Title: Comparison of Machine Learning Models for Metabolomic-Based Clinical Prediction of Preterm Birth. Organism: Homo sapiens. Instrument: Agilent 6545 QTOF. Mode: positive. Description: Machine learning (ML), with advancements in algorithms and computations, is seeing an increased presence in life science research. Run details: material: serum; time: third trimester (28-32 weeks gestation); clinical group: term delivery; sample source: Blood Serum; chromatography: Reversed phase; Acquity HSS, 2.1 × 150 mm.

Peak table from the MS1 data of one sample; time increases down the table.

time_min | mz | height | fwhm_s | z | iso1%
10.37 | 178.088 | 1.6e3 | 4 | 2 | 23
10.38 | 317.208 | 2.1e3 | 11 | - | -
10.38 | 331.187 | 2.7e3 | 3 | 1 | 21
10.38 | 577.391 | 1.6e3 | 3 | 1 | 33
10.38 | 402.759 | 1.0e3 | 13 | - | -
10.38 | 333.166 | 8.5e2 | 3 | - | -
10.38 | 517.354 | 7.9e2 | 13 | - | -
10.38 | 399.174 | 7.2e2 | 4 | - | -
10.39 | 194.593 | 1.9e3 | 4 | 2 | 26
10.39 | 519.832 | 1.7e3 | 13 | - | -
10.40 | 249.184 | 1.6e3 | 4 | - | -
10.40 | 367.244 | 7.7e2 | 4 | - | -
10.40 | 516.853 | 1.4e3 | 12 | 1 | 23
10.40 | 528.408 | 8.7e2 | 4 | - | -
10.41 | 285.152 | 5.6e3 | 4 | 2 | 28
10.41 | 519.330 | 3.3e3 | 12 | - | -
10.41 | 781.526 | 2.4e3 | 10 | - | -
10.41 | 285.202 | 9.6e2 | 5 | - | -
10.41 | 513.340 | 3.1e3 | 3 | 1 | 28
10.41 | 569.299 | 2.2e3 | 3 | 1 | 30
10.41 | 575.315 | 2.0e3 | 3 | 1 | 25
10.41 | 294.139 | 1.1e3 | 3 | - | -
10.41 | 587.269 | 8.2e2 | 3 | - | -
10.42 | 489.338 | 4.0e3 | 4 | 1 | 22
10.42 | 576.409 | 3.6e3 | 3 | - | -
10.42 | 290.638 | 1.1e3 | 5 | 2 | 33
10.42 | 140.068 | 2.6e3 | 6 | - | -
10.42 | 484.382 | 1.3e3 | 4 | 1 | 28
10.42 | 612.322 | 7.8e2 | 5 | - | -
10.43 | 263.197 | 1.1e3 | 15 | - | -
10.44 | 389.228 | 4.1e3 | 4 | 1 | 24
10.44 | 289.640 | 2.5e3 | 5 | 2 | 38
10.44 | 402.258 | 2.5e3 | 14 | 1 | 14
10.44 | 104.106 | 2.0e3 | 5 | - | -
10.44 | 440.356 | 9.9e2 | 4 | - | -
10.44 | 606.305 | 7.7e2 | 6 | - | -
10.45 | 341.207 | 2.4e3 | 5 | 1 | 21
10.45 | 393.187 | 1.4e3 | 4 | - | -
10.45 | 482.359 | 1.2e3 | 7 | 1 | 31
10.45 | 247.226 | 1.1e3 | 4 | - | -
10.45 | 782.529 | 7.2e2 | 11 | - | -
10.45 | 291.252 | 7.1e2 | 5 | - | -
10.45 | 480.343 | 9.4e2 | 6 | - | -
10.45 | 636.404 | 9.3e2 | 13 | 1 | 31
10.46 | 451.228 | 1.2e3 | 3 | 1 | 21
10.46 | 308.278 | 9.2e2 | 5 | - | -
10.46 | 396.330 | 8.9e2 | 5 | - | -
10.47 | 352.304 | 7.2e2 | 5 | - | -
10.50 | 545.378 | 7.7e2 | 3 | - | -
10.50 | 249.124 | 4.3e3 | 3 | 2 | 26
10.50 | 504.350 | 3.5e3 | 3 | 1 | 26
10.50 | 503.257 | 2.4e3 | 3 | 1 | 21
10.50 | 497.241 | 1.6e3 | 4 | 1 | 27
10.50 | 441.283 | 1.4e3 | 3 | 1 | 26
10.50 | 203.106 | 8.0e2 | 4 | - | -
10.51 | 161.096 | 2.1e3 | 4 | - | -
10.51 | 315.134 | 2.0e3 | 4 | 1 | 24
10.51 | 357.202 | 1.5e3 | 6 | 1 | 26
10.51 | 258.111 | 1.2e3 | 4 | 2 | 38
10.51 | 614.391 | 1.2e3 | 13 | 2 | 70
10.51 | 199.093 | 7.3e2 | 4 | - | -
10.51 | 498.320 | 7.3e2 | 12 | - | -
10.51 | 277.179 | 9.8e2 | 4 | - | -
10.51 | 575.331 | 9.3e2 | 3 | - | -
10.52 | 497.318 | 3.6e3 | 12 | 2 | 51
10.52 | 494.840 | 1.5e3 | 13 | 2 | 55
10.53 | 371.218 | 2.6e3 | 6 | 1 | 20
10.54 | 547.379 | 1.8e3 | 8 | - | -
10.57 | 737.500 | 3.0e3 | 10 | 1 | 36
10.57 | 91.504 | 4.0e3 | 164 | - | -
10.57 | 345.202 | 3.2e3 | 4 | 1 | 21
10.61 | 140.951 | 1.5e3 | 64 | - | -
10.61 | 380.245 | 8.6e2 | 11 | - | -
10.61 | 592.378 | 1.5e3 | 13 | 2 | 64
10.62 | 475.304 | 3.9e3 | 12 | 2 | 48
10.62 | 473.328 | 8.8e2 | 12 | 2 | 45
10.63 | 365.134 | 2.8e3 | 8 | 1 | 18
10.63 | 589.900 | 7.7e2 | 12 | - | -
10.64 | 401.264 | 2.6e3 | 6 | - | -
10.64 | 472.827 | 1.6e3 | 11 | 1 | 25
10.64 | 368.278 | 1.5e3 | 4 | - | -
10.64 | 396.309 | 1.4e3 | 4 | 1 | 28
10.64 | 399.198 | 1.2e3 | 4 | 1 | 28
10.64 | 405.260 | 7.2e2 | 4 | - | -
10.65 | 361.233 | 1.0e3 | 4 | - | -
10.65 | 335.182 | 5.6e3 | 3 | 1 | 16
10.65 | 464.312 | 1.1e3 | 7 | - | -
10.66 | 399.249 | 3.1e3 | 3 | 1 | 20
10.66 | 178.580 | 2.7e3 | 4 | 2 | 20
10.66 | 236.164 | 1.5e3 | 4 | 1 | 19
10.66 | 199.093 | 1.4e3 | 4 | 2 | 31
10.66 | 262.143 | 1.4e3 | 4 | - | -
10.67 | 277.179 | 4.0e3 | 4 | 1 | 19
10.67 | 101.950 | 1.2e3 | 72 | - | -
10.67 | 142.976 | 1.1e3 | 62 | - | -
10.70 | 283.223 | 2.2e3 | 5 | 1 | 18
10.72 | 570.866 | 1.2e3 | 12 | - | -
10.72 | 693.474 | 2.5e3 | 10 | 1 | 33
10.72 | 503.353 | 7.5e2 | 8 | - | -
10.73 | 69.994 | 4.7e3 | 114 | - | -
10.73 | 453.793 | 1.6e3 | 12 | 2 | 38
10.73 | 567.887 | 8.8e2 | 14 | 2 | 66
10.73 | 570.364 | 1.9e3 | 13 | 1 | 25
10.73 | 327.249 | 1.6e3 | 17 | 1 | 27
10.74 | 450.814 | 1.5e3 | 12 | - | -
10.74 | 371.275 | 1.0e3 | 16 | - | -
10.75 | 453.291 | 3.4e3 | 12 | 1 | 17
10.77 | 157.083 | 1.2e3 | 80 | - | -
10.77 | 451.315 | 7.4e2 | 10 | - | -
10.77 | 325.212 | 7.7e2 | 5 | - | -
10.78 | 331.187 | 2.3e3 | 4 | 1 | 20
10.78 | 545.873 | 1.0e3 | 13 | - | -
10.79 | 333.238 | 7.4e2 | 6 | - | -
10.79 | 233.190 | 7.4e2 | 3 | - | -
10.80 | 367.186 | 7.6e2 | 6 | - | -
10.81 | 567.348 | 2.6e3 | 5 | 1 | 28
10.81 | 335.124 | 1.0e3 | 4 | - | -
10.81 | 548.353 | 2.0e3 | 13 | - | -
10.81 | 281.171 | 1.6e3 | 4 | - | -
10.82 | 378.320 | 1.4e3 | 4 | - | -
10.82 | 546.375 | 7.7e2 | 10 | - | -
10.83 | 548.853 | 1.3e3 | 11 | 2 | 41
10.83 | 383.275 | 8.9e2 | 5 | - | -
10.84 | 295.165 | 8.6e2 | 5 | - | -
10.86 | 409.197 | 2.5e3 | 3 | 1 | 22
10.88 | 431.278 | 2.4e3 | 13 | 2 | 51
10.89 | 379.187 | 4.7e3 | 3 | 1 | 19
10.89 | 428.801 | 8.9e2 | 10 | 2 | 49
10.91 | 649.447 | 1.5e3 | 10 | - | -
10.91 | 368.314 | 8.4e2 | 3 | - | -
10.91 | 354.262 | 7.8e2 | 3 | - | -
10.91 | 291.229 | 5.3e3 | 5 | 1 | 17
10.91 | 124.964 | 1.1e3 | 141 | - | -
10.92 | 567.348 | 2.4e3 | 2 | 1 | 32
10.92 | 518.366 | 9.6e2 | 3 | 1 | 39
10.92 | 839.567 | 8.2e2 | 11 | - | -
10.92 | 365.205 | 2.3e3 | 3 | 1 | 24
10.92 | 140.068 | 1.7e3 | 5 | - | -
10.92 | 490.335 | 1.6e3 | 3 | 1 | 26
10.92 | 329.207 | 1.5e3 | 4 | 1 | 27
10.93 | 339.156 | 4.2e3 | 4 | 1 | 19
10.93 | 517.273 | 2.1e3 | 2 | 1 | 26
10.93 | 353.204 | 1.3e3 | 2 | - | -
10.93 | 239.130 | 1.0e3 | 4 | - | -
10.93 | 226.950 | 1.0e3 | 3 | - | -
10.93 | 298.130 | 9.0e2 | 4 | - | -
10.93 | 695.396 | 1.9e3 | 2 | 1 | 39
10.93 | 90.976 | 9.3e2 | 3 | - | -
10.94 | 465.244 | 1.4e3 | 4 | 1 | 27
10.94 | 369.127 | 1.1e3 | 3 | - | -
10.94 | 280.159 | 1.3e3 | 6 | - | -
10.94 | 523.861 | 1.2e3 | 13 | - | -
10.96 | 526.840 | 1.1e3 | 13 | - | -
10.97 | 279.158 | 5.4e3 | 5 | - | -
10.97 | 409.197 | 2.0e3 | 6 | - | -
10.97 | 579.291 | 3.2e3 | 4 | 1 | 29
10.97 | 371.218 | 9.6e2 | 7 | - | -
10.98 | 411.092 | 2.5e3 | 4 | 1 | 33
10.98 | 324.216 | 2.5e3 | 5 | 1 | 30
10.99 | 526.339 | 2.0e3 | 14 | - | -
11.03 | 795.541 | 9.4e2 | 11 | 1 | 41
11.03 | 621.398 | 8.1e2 | 14 | - | -
11.04 | 379.187 | 5.4e3 | 5 | 1 | 20
11.04 | 409.265 | 1.5e3 | 10 | 2 | 40
11.04 | 353.207 | 2.0e3 | 4 | 1 | 22
11.06 | 504.325 | 2.2e3 | 12 | - | -
11.06 | 471.345 | 9.5e2 | 4 | - | -
11.07 | 503.353 | 1.0e3 | 5 | - | -
11.08 | 501.848 | 1.1e3 | 13 | - | -
11.08 | 182.961 | 1.0e3 | 105 | - | -
11.09 | 305.246 | 1.9e3 | 4 | 1 | 20
11.09 | 350.304 | 1.5e3 | 4 | 1 | 19
11.09 | 605.421 | 7.6e2 | 10 | - | -
11.10 | 459.328 | 1.9e3 | 4 | 1 | 27
11.11 | 599.385 | 9.1e2 | 14 | 2 | 68
11.12 | 504.827 | 1.1e3 | 12 | - | -
11.12 | 415.301 | 2.9e3 | 4 | 1 | 27
11.14 | 371.275 | 3.6e3 | 4 | 1 | 22
11.14 | 186.583 | 8.8e2 | 4 | - | -
11.16 | 341.207 | 1.3e3 | 5 | - | -
11.17 | 201.975 | 1.2e3 | 94 | - | -
11.20 | 482.313 | 2.2e3 | 11 | 2 | 45
11.20 | 751.515 | 9.9e2 | 10 | 1 | 41
11.21 | 479.835 | 9.9e2 | 12 | 2 | 58
11.22 | 361.176 | 1.6e3 | 6 | 1 | 22
11.22 | 297.239 | 1.1e3 | 11 | - | -
11.22 | 577.372 | 1.1e3 | 14 | 2 | 61
11.23 | 581.364 | 1.4e3 | 7 | 1 | 39
11.25 | 345.239 | 3.0e3 | 7 | 1 | 19
11.26 | 299.197 | 1.2e3 | 4 | - | -
11.29 | 349.176 | 1.3e3 | 4 | - | -
11.29 | 391.186 | 1.0e3 | 10 | - | -
11.30 | 223.987 | 1.1e3 | 93 | - | -
11.31 | 460.801 | 7.4e2 | 11 | - | -
11.31 | 305.246 | 1.3e3 | 6 | - | -
11.31 | 211.111 | 9.6e2 | 3 | - | -
11.32 | 439.188 | 1.4e3 | 4 | 1 | 30
11.33 | 552.882 | 7.0e2 | 14 | - | -
11.33 | 555.359 | 9.3e2 | 13 | 2 | 87
11.34 | 396.309 | 8.0e2 | 13 | - | -
11.34 | 457.822 | 7.0e2 | 11 | 2 | 52
11.35 | 509.307 | 2.0e3 | 8 | - | -
11.35 | 460.299 | 1.5e3 | 12 | - | -
11.35 | 361.176 | 1.4e3 | 8 | - | -
11.35 | 321.238 | 1.1e3 | 6 | 1 | 29
11.35 | 433.254 | 1.1e3 | 4 | - | -
11.45 | 313.213 | 2.3e3 | 5 | 1 | 21
11.46 | 479.260 | 2.0e3 | 5 | 1 | 22
11.46 | 350.304 | 4.7e3 | 4 | 1 | 21
11.47 | 70.991 | 2.1e3 | 115 | - | -
11.47 | 305.246 | 1.9e3 | 5 | 1 | 20
11.47 | 723.426 | 8.8e2 | 4 | 1 | 45
11.48 | 287.236 | 7.9e2 | 6 | - | -
11.48 | 438.286 | 7.5e2 | 12 | - | -
11.50 | 533.346 | 9.7e2 | 13 | 2 | 58
11.52 | 303.230 | 2.5e3 | 4 | 1 | 26
11.52 | 353.172 | 1.2e3 | 4 | - | -
11.52 | 348.288 | 2.0e3 | 4 | - | -
11.53 | 743.395 | 8.7e2 | 3 | 1 | 38
11.60 | 512.502 | 2.7e3 | 6 | 1 | 29
11.63 | 511.333 | 9.0e2 | 10 | - | -
11.66 | 315.228 | 3.3e3 | 4 | 1 | 17
11.66 | 331.223 | 8.3e2 | 4 | - | -
11.67 | 431.275 | 2.2e3 | 11 | 1 | 27
11.70 | 311.217 | 7.2e2 | 4 | - | -
11.71 | 329.243 | 1.4e3 | 4 | 1 | 22
11.73 | 493.275 | 2.0e3 | 4 | 1 | 27
11.77 | 297.239 | 2.4e3 | 4 | 1 | 16
11.77 | 315.228 | 2.3e3 | 4 | 1 | 23
11.77 | 341.265 | 1.3e3 | 4 | - | -
11.77 | 489.320 | 7.8e2 | 14 | - | -
11.78 | 332.278 | 1.4e3 | 6 | - | -
11.78 | 385.290 | 7.7e2 | 3 | - | -
11.79 | 111.116 | 2.2e3 | 4 | - | -
11.79 | 199.169 | 3.2e3 | 4 | 1 | 15
11.84 | 313.234 | 1.2e3 | 4 | - | -
11.89 | 122.096 | 1.1e3 | 144 | - | -
11.93 | 329.244 | 2.6e3 | 5 | - | -
11.93 | 352.320 | 1.3e3 | 5 | 1 | 33
11.93 | 467.536 | 8.1e2 | 7 | - | -
11.93 | 335.150 | 3.1e3 | 4 | 1 | 21
11.94 | 279.231 | 7.9e2 | 4 | - | -
11.94 | 496.361 | 1.2e3 | 3 | 1 | 29
11.95 | 473.286 | 3.3e3 | 4 | 1 | 23
11.95 | 466.533 | 2.5e3 | 8 | - | -
11.95 | 105.953 | 1.7e3 | 94 | - | -
11.95 | 573.337 | 7.6e2 | 3 | - | -
11.96 | 103.955 | 4.1e3 | 106 | - | -
11.98 | 124.087 | 2.0e3 | 66 | - | -
12.00 | 311.254 | 2.8e3 | 8 | 1 | 19
12.00 | 355.280 | 1.4e3 | 10 | 1 | 23
12.02 | 540.533 | 4.1e3 | 6 | 1 | 34
12.02 | 350.304 | 1.3e3 | 6 | 1 | 28
12.04 | 489.353 | 1.6e3 | 4 | 1 | 32
12.04 | 305.246 | 1.3e3 | 6 | 1 | 25
12.04 | 751.458 | 1.1e3 | 3 | 1 | 42
12.04 | 343.221 | 9.3e2 | 4 | - | -
12.04 | 487.338 | 8.6e2 | 5 | 1 | 31
12.04 | 327.228 | 4.9e3 | 5 | 1 | 19
12.04 | 509.380 | 2.7e3 | 3 | 1 | 26
12.04 | 531.365 | 1.2e3 | 3 | - | -
12.05 | 226.951 | 3.9e3 | 3 | - | -
12.05 | 432.330 | 2.6e3 | 3 | 1 | 30
12.05 | 527.255 | 2.2e3 | 2 | 1 | 22
12.05 | 140.068 | 1.5e3 | 8 | - | -
12.05 | 326.161 | 1.3e3 | 5 | - | -
12.05 | 533.379 | 1.2e3 | 5 | 1 | 37
12.05 | 397.293 | 9.4e2 | 3 | - | -
12.05 | 475.300 | 9.1e2 | 3 | - | -
12.05 | 489.097 | 7.1e2 | 3 | - | -
12.05 | 415.304 | 1.9e3 | 3 | 1 | 28
12.05 | 90.976 | 1.7e3 | 4 | - | -
12.05 | 421.109 | 9.7e2 | 3 | - | -
12.06 | 329.243 | 1.8e3 | 4 | - | -
12.07 | 537.339 | 1.4e3 | 4 | 1 | 30
12.07 | 491.368 | 7.8e2 | 5 | - | -
12.07 | 485.111 | 3.8e3 | 3 | 1 | 41
12.07 | 507.363 | 7.6e2 | 5 | - | -
12.07 | 461.322 | 7.5e2 | 4 | 1 | 29
12.08 | 507.291 | 2.3e3 | 5 | 1 | 25
12.10 | 359.215 | 8.6e2 | 3 | - | -
12.11 | 530.367 | 8.5e2 | 5 | - | -
12.13 | 443.332 | 7.9e2 | 5 | - | -
12.14 | 111.020 | 7.4e2 | 30 | - | -
12.15 | 118.122 | 1.6e3 | 171 | - | -
12.21 | 329.245 | 3.2e3 | 5 | 1 | 21
12.21 | 123.091 | 2.2e3 | 258 | - | -
12.22 | 453.153 | 7.6e2 | 5 | - | -
12.25 | 373.210 | 4.2e3 | 5 | 1 | 22
12.25 | 441.198 | 1.4e3 | 5 | 1 | 30
12.25 | 509.379 | 1.1e3 | 5 | 1 | 25
12.25 | 433.254 | 1.6e3 | 3 | 1 | 19
12.25 | 563.354 | 9.7e2 | 3 | - | -
12.26 | 311.150 | 3.5e3 | 6 | - | -
12.26 | 379.137 | 1.3e3 | 5 | - | -
12.27 | 313.146 | 1.2e3 | 6 | 1 | 22
12.27 | 535.395 | 8.8e2 | 4 | 1 | 29
12.30 | 327.228 | 1.3e3 | 6 | 1 | 22
12.30 | 317.246 | 1.3e3 | 4 | - | -
12.32 | 85.941 | 9.8e2 | 14 | - | -
12.32 | 490.351 | 2.7e3 | 3 | 1 | 32
12.32 | 467.275 | 1.3e3 | 4 | - | -
12.32 | 520.579 | 1.1e3 | 12 | 1 | 38
12.33 | 114.956 | 8.5e2 | 5 | - | -
12.34 | 508.579 | 9.4e2 | 11 | - | -
12.35 | 809.500 | 1.1e3 | 4 | 1 | 36
12.37 | 305.246 | 4.5e3 | 3 | 1 | 19
12.37 | 349.210 | 2.3e3 | 4 | 1 | 25
12.37 | 451.301 | 1.2e3 | 3 | - | -
12.37 | 140.068 | 1.8e3 | 3 | - | -
12.37 | 429.153 | 1.5e3 | 5 | 1 | 25
12.37 | 417.197 | 1.0e3 | 4 | - | -
12.37 | 365.159 | 9.9e2 | 4 | - | -
12.43 | 100.956 | 1.9e3 | 12 | - | -
12.43 | 381.203 | 1.6e3 | 6 | 1 | 22
12.44 | 380.314 | 4.8e3 | 3 | 1 | 20
12.44 | 317.246 | 1.8e3 | 4 | 1 | 24
12.44 | 115.964 | 1.2e3 | 23 | - | -
12.44 | 101.964 | 1.1e3 | 6 | - | -
12.44 | 257.225 | 8.0e2 | 4 | - | -
12.44 | 98.961 | 5.5e3 | 12 | - | -
12.44 | 99.968 | 2.5e3 | 6 | - | -
12.45 | 143.959 | 5.3e3 | 11 | - | -
12.45 | 145.954 | 2.5e3 | 5 | - | -
12.45 | 139.987 | 1.7e3 | 12 | - | -
12.45 | 243.883 | 1.1e3 | 11 | - | -
12.45 | 140.995 | 1.9e3 | 11 | - | -
12.45 | 126.967 | 1.0e3 | 12 | - | -
12.45 | 142.991 | 8.1e2 | 6 | - | -
12.46 | 568.564 | 9.5e2 | 9 | - | -
12.47 | 548.393 | 1.2e3 | 3 | 1 | 36
12.48 | 451.301 | 2.1e3 | 3 | 1 | 24
12.48 | 525.317 | 3.9e3 | 3 | 1 | 27
12.48 | 341.159 | 1.0e3 | 8 | - | -
12.48 | 581.376 | 7.7e2 | 4 | - | -
12.49 | 559.395 | 2.8e3 | 3 | 1 | 26
12.49 | 158.963 | 2.5e3 | 6 | - | -
12.49 | 343.221 | 2.0e3 | 3 | 1 | 24
12.49 | 707.374 | 1.4e3 | 4 | - | -
12.50 | 226.951 | 3.2e3 | 6 | - | -
12.50 | 485.320 | 2.4e3 | 3 | 1 | 28
12.50 | 507.364 | 1.1e3 | 3 | 1 | 26
12.50 | 491.368 | 9.3e2 | 4 | - | -
12.50 | 398.263 | 7.5e2 | 3 | - | -
12.50 | 507.302 | 7.4e2 | 5 | - | -
12.50 | 633.468 | 7.2e2 | 4 | - | -
12.50 | 489.353 | 3.8e3 | 5 | 1 | 27
12.50 | 513.353 | 2.9e3 | 3 | 1 | 26
12.50 | 140.068 | 2.8e3 | 6 | - | -
12.50 | 90.976 | 2.4e3 | 4 | - | -
12.50 | 405.153 | 2.0e3 | 8 | 1 | 20
12.50 | 325.210 | 1.9e3 | 3 | 1 | 21
12.50 | 437.192 | 1.7e3 | 8 | - | -
12.50 | 511.335 | 1.6e3 | 5 | - | -
12.50 | 515.368 | 1.3e3 | 4 | 1 | 31
12.50 | 533.379 | 1.1e3 | 4 | 1 | 28
12.50 | 461.322 | 1.1e3 | 4 | 1 | 27
12.50 | 425.135 | 8.8e2 | 3 | - | -
12.50 | 303.228 | 8.0e2 | 3 | - | -
12.50 | 579.359 | 7.8e2 | 4 | 1 | 39
12.50 | 475.337 | 7.5e2 | 4 | - | -
12.50 | 473.140 | 7.4e2 | 5 | - | -
12.51 | 557.377 | 3.5e3 | 3 | 1 | 28
12.51 | 281.247 | 1.5e3 | 5 | - | -
12.51 | 393.197 | 1.4e3 | 4 | - | -
12.51 | 353.265 | 1.2e3 | 3 | - | -
12.51 | 541.384 | 8.5e2 | 4 | - | -
12.51 | 517.384 | 8.3e2 | 6 | 1 | 41
12.51 | 583.392 | 7.9e2 | 5 | - | -
12.52 | 561.410 | 2.5e3 | 5 | 1 | 29
12.52 | 509.319 | 1.1e3 | 5 | - | -
12.52 | 531.362 | 3.0e3 | 3 | 1 | 27
12.52 | 553.343 | 9.3e2 | 3 | 1 | 33
12.53 | 487.337 | 2.8e3 | 6 | 1 | 32
12.53 | 635.484 | 1.2e3 | 4 | 1 | 29
12.53 | 524.602 | 8.1e2 | 9 | - | -
12.56 | 381.203 | 1.5e3 | 4 | - | -
12.59 | 477.354 | 8.5e2 | 3 | - | -
12.61 | 139.987 | 1.3e3 | 12 | - | -
12.61 | 126.967 | 8.5e2 | 11 | - | -
12.61 | 548.611 | 8.1e2 | 14 | - | -
12.62 | 99.968 | 2.2e3 | 24 | - | -
12.62 | 143.959 | 4.5e3 | 23 | - | -
12.62 | 98.961 | 4.2e3 | 12 | - | -
12.63 | 186.980 | 2.6e3 | 24 | 1 | 12
12.63 | 145.954 | 1.9e3 | 11 | - | -
12.63 | 114.956 | 1.0e3 | 10 | - | -
12.63 | 243.884 | 1.2e3 | 9 | - | -
12.63 | 101.964 | 8.4e2 | 12 | - | -
12.64 | 100.956 | 1.5e3 | 11 | - | -
12.64 | 284.910 | 7.9e2 | 10 | - | -
12.65 | 140.995 | 1.5e3 | 12 | - | -
12.66 | 447.270 | 1.2e3 | 4 | - | -
12.68 | 536.611 | 8.1e2 | 13 | - | -
12.69 | 303.153 | 1.1e3 | 16 | - | -
12.71 | 366.192 | 7.1e2 | 3 | - | -
12.72 | 460.267 | 1.4e3 | 24 | 1 | 29
12.74 | 487.337 | 1.3e3 | 3 | 1 | 30
12.74 | 307.262 | 7.1e2 | 3 | - | -
12.76 | 561.410 | 2.2e3 | 5 | - | -
